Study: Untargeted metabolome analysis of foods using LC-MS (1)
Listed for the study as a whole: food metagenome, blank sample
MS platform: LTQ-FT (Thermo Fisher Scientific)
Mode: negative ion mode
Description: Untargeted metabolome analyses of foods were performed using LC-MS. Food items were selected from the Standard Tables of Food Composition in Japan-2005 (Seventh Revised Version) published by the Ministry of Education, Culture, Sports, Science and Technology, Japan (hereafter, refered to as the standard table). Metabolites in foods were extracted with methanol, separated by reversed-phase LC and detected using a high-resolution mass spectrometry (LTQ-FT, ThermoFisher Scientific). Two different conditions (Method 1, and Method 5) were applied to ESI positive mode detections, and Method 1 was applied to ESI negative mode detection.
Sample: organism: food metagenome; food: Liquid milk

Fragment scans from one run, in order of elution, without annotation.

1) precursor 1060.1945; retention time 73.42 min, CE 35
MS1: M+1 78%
mz_values: [809.232, 810.334]
intensity_values: [100, 51]

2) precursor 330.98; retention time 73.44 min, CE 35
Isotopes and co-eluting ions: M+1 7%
mz_values: [313.317, 181.068, 285.278, 312.297, 293.905, 287.064, 315.213, 234.901, 269.126, 273.067, 147.099]
intensity_values: [100, 13, 10, 9, 6, 5, 4, 4, 3, 3, 3]

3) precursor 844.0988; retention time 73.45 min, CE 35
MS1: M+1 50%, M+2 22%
mz_values: [593.164, 592.561]
intensity_values: [100, 8]

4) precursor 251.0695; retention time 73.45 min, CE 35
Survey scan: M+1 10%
mz_values: [224.080, 208.074, 209.126, 223.138, 206.983, 237.087, 225.065, 180.001, 210.083, 195.166, 216.842, 104.983, 214.951, 196.146, 181.178, 211.140, 194.189, 205.982, 169.091, 193.143, 236.063, 230.974, 182.160]
intensity_values: [100, 81, 80, 44, 20, 15, 12, 9, 9, 8, 8, 6, 6, 6, 5, 4, 4, 4, 4, 4, 3, 2, 2]

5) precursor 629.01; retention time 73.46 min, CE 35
mz_values: [377.041, 378.050]
intensity_values: [100, 18]

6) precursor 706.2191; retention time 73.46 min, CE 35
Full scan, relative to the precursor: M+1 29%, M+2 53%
mz_values: [454.176, 670.410, 455.331, 439.148, 660.315, 417.008]
intensity_values: [100, 40, 36, 7, 3, 2]

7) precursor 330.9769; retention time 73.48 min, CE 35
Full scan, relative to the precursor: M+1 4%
mz_values: [313.320, 285.152, 312.183, 234.793, 287.190, 119.000, 267.133, 295.221, 181.037, 201.238, 311.071, 215.215, 302.315, 292.934]
intensity_values: [100, 10, 8, 7, 5, 5, 5, 4, 4, 3, 3, 3, 2, 2]

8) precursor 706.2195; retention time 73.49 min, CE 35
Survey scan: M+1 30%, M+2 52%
mz_values: [454.240, 670.492, 455.305, 689.096, 659.745, 669.436, 688.265, 682.686]
intensity_values: [100, 25, 25, 3, 3, 3, 2, 2]

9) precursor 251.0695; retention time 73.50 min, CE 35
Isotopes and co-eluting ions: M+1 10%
mz_values: [224.068, 208.047, 209.122, 223.186, 235.160, 210.063, 225.155, 207.171, 216.906, 237.206, 222.047, 152.959, 195.030, 215.020, 162.816, 181.117, 193.959, 180.186, 193.227, 170.178, 149.134, 179.116, 196.040, 167.932, 182.188, 132.986, 117.008]
intensity_values: [100, 86, 71, 66, 27, 27, 19, 17, 14, 11, 11, 10, 10, 9, 8, 8, 7, 7, 7, 6, 5, 4, 3, 3, 3, 3, 2]

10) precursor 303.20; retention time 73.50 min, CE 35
mz_values: [285.225, 287.356]
intensity_values: [100, 3]

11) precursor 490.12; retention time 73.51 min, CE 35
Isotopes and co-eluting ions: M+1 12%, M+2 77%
mz_values: [454.266, 452.284, 443.465, 455.318]
intensity_values: [100, 5, 3, 3]

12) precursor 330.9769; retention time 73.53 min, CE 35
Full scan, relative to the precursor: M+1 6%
mz_values: [313.338, 312.347, 181.150, 287.266, 205.216, 285.026, 314.092, 259.199, 315.175, 269.194, 235.148, 301.133, 295.296, 200.930, 252.985, 310.982]
intensity_values: [100, 11, 9, 7, 6, 5, 4, 4, 4, 3, 3, 3, 3, 2, 2, 2]
